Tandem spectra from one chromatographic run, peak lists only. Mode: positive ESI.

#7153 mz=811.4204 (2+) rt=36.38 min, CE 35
308.184 [2.3]  666.266 [10.2]  666.878 [2.5]  680.245 [58.4]  681.041 [10.3]  682.442 [2.1]  722.801 [11.8]  723.484 [3.4]  727.772 [5.3]  728.673 [4.4]  736.743 [100.0]  737.482 [32.0]  787.933 [2.1]  788.541 [28.1]  793.268 [5.0]  793.993 [8.1]  801.877 [2.6]  994.415 [3.1]  995.573 [3.0]  1065.424 [4.5]  1066.442 [6.5]  1067.448 [2.3]  1137.476 [2.0]  1164.467 [8.7]  1165.451 [16.1]  1166.548 [7.7]  1221.609 [4.3]  1222.485 [8.0]

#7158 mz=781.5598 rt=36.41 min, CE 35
271.293 [12.1]  416.118 [5.6]  479.861 [25.2]  501.389 [31.3]  502.260 [17.5]  503.414 [49.0]  518.159 [20.9]  519.202 [18.5]  520.295 [100.0]  521.245 [21.8]  548.759 [29.0]  570.526 [23.1]  597.335 [12.5]  619.599 [7.7]  637.341 [4.0]  683.914 [11.3]  698.093 [5.7]  698.789 [9.3]  709.830 [13.7]  721.186 [4.4]  722.644 [6.0]  759.251 [7.4]  763.442 [50.6]

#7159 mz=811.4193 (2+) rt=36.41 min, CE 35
308.212 [2.8]  439.284 [2.2]  658.297 [2.1]  666.266 [18.1]  680.259 [58.9]  680.994 [21.8]  723.094 [15.0]  728.311 [4.7]  736.766 [100.0]  737.485 [30.8]  788.523 [21.9]  789.428 [2.2]  793.811 [13.4]  801.756 [4.6]  802.507 [2.4]  994.503 [4.3]  995.449 [3.7]  1065.257 [3.6]  1066.379 [9.0]  1164.574 [8.2]  1165.523 [20.6]  1166.565 [7.4]  1221.398 [2.7]  1222.427 [10.9]  1223.483 [3.7]

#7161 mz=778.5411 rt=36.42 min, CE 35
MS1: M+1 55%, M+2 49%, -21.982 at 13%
452.490 [8.2]  469.392 [20.9]  470.055 [12.7]  500.360 [100.0]  502.193 [12.4]  518.295 [53.5]  540.855 [9.7]  558.952 [22.8]  616.457 [5.5]  622.739 [10.3]  630.646 [35.1]  635.777 [8.1]  637.484 [75.5]  680.472 [3.2]  719.433 [4.2]  728.099 [9.8]  728.702 [12.4]  735.268 [5.5]  743.503 [9.3]  746.353 [18.1]  759.444 [18.3]  760.461 [25.5]  761.397 [9.9]

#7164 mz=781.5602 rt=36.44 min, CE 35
444.781 [5.4]  455.053 [26.9]  456.383 [4.1]  470.363 [3.8]  485.970 [24.9]  493.412 [40.8]  500.334 [45.0]  501.452 [82.6]  502.512 [26.4]  503.341 [10.0]  518.360 [11.9]  520.239 [9.1]  521.311 [100.0]  582.419 [12.4]  597.711 [29.2]  598.632 [13.8]  669.262 [11.4]  727.318 [9.5]  737.516 [14.9]  763.330 [23.7]

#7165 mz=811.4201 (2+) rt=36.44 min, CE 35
308.284 [3.2]  439.181 [2.3]  456.279 [2.5]  666.248 [18.5]  666.895 [4.6]  671.544 [2.1]  679.829 [10.2]  680.473 [60.9]  681.507 [5.6]  722.996 [22.2]  728.411 [5.1]  736.769 [100.0]  737.392 [26.3]  738.011 [5.2]  788.460 [25.8]  793.678 [10.8]  794.503 [3.1]  802.016 [5.7]  994.580 [4.8]  995.441 [4.0]  1065.373 [2.7]  1066.428 [10.3]  1164.500 [8.2]  1165.464 [23.1]  1166.525 [7.8]  1221.538 [3.9]  1222.563 [11.7]  1223.486 [3.1]

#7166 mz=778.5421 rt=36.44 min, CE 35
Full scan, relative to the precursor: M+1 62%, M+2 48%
342.193 [10.0]  357.404 [13.2]  500.485 [82.0]  518.220 [52.0]  553.893 [23.9]  595.435 [9.5]  602.310 [11.5]  605.958 [13.8]  637.426 [12.3]  648.581 [23.8]  700.286 [10.5]  719.322 [19.5]  735.423 [12.3]  744.550 [12.1]  759.261 [8.8]  760.211 [100.0]  761.686 [6.8]

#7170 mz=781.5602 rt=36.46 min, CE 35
500.455 [37.8]  501.279 [25.9]  502.356 [12.2]  503.343 [37.9]  518.400 [32.3]  520.243 [100.0]  521.657 [10.1]  549.506 [11.6]  597.551 [2.8]  598.294 [9.9]  604.388 [4.3]  640.620 [3.2]  642.847 [19.3]  667.459 [18.4]  672.793 [6.8]  680.929 [8.8]  683.805 [9.1]  722.461 [7.0]  723.558 [15.2]  732.277 [13.5]  740.710 [3.9]  746.429 [6.6]  763.427 [9.1]

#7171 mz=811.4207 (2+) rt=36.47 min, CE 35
308.256 [2.3]  666.219 [13.2]  666.982 [4.1]  680.205 [49.8]  681.000 [14.6]  722.755 [12.0]  723.621 [3.7]  727.598 [2.5]  728.246 [5.8]  736.766 [100.0]  737.449 [29.0]  788.294 [17.1]  789.001 [8.2]  793.339 [6.9]  794.095 [7.8]  802.007 [5.4]  994.382 [2.5]  995.522 [3.3]  1065.410 [3.5]  1066.440 [6.9]  1164.467 [9.9]  1165.464 [16.9]  1166.434 [6.0]  1221.541 [3.6]  1222.510 [7.3]

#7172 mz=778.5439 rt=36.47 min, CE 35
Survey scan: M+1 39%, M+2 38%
444.124 [7.7]  478.793 [6.8]  496.476 [5.2]  500.282 [100.0]  505.404 [3.7]  518.290 [34.1]  521.295 [13.1]  559.705 [10.8]  567.343 [11.1]  574.779 [2.3]  616.587 [8.2]  637.370 [18.8]  647.374 [8.4]  662.424 [9.4]  672.939 [16.1]  677.526 [2.1]  678.854 [3.9]  716.492 [3.5]  719.562 [33.1]  734.317 [24.3]  750.620 [3.6]  760.419 [56.6]  763.337 [7.7]

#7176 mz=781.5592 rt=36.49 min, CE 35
425.370 [12.8]  445.993 [15.8]  471.265 [8.2]  500.390 [100.0]  501.292 [14.5]  502.215 [34.4]  503.272 [26.7]  518.323 [37.2]  519.657 [35.3]  520.485 [20.8]  521.341 [18.4]  572.076 [8.4]  597.501 [4.1]  598.638 [9.3]  639.398 [21.4]  681.449 [5.2]  690.064 [27.8]  703.187 [15.3]  721.406 [3.4]  737.246 [4.1]  749.753 [4.0]  762.346 [5.5]  763.479 [18.4]

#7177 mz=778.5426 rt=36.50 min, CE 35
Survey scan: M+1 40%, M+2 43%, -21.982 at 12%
438.098 [19.1]  441.433 [9.0]  446.934 [7.2]  496.486 [21.6]  500.353 [100.0]  507.610 [13.9]  509.451 [5.4]  518.341 [82.7]  550.544 [5.6]  553.830 [48.3]  579.576 [5.4]  593.576 [6.2]  606.589 [8.1]  616.470 [17.1]  618.461 [16.6]  626.220 [8.4]  637.475 [29.9]  638.138 [12.4]  639.462 [8.7]  656.424 [12.9]  719.856 [16.8]  730.457 [39.6]  732.548 [13.0]  734.442 [20.9]  737.700 [20.2]  743.304 [7.1]  746.249 [5.4]  760.399 [19.5]

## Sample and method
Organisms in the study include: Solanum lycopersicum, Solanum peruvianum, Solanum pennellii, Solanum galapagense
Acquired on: LTQ-FT (Thermo Fisher Scientific)
This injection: tissue: fruit; cultivar: Furikoma; organism: Solanum lycopersicum
Study: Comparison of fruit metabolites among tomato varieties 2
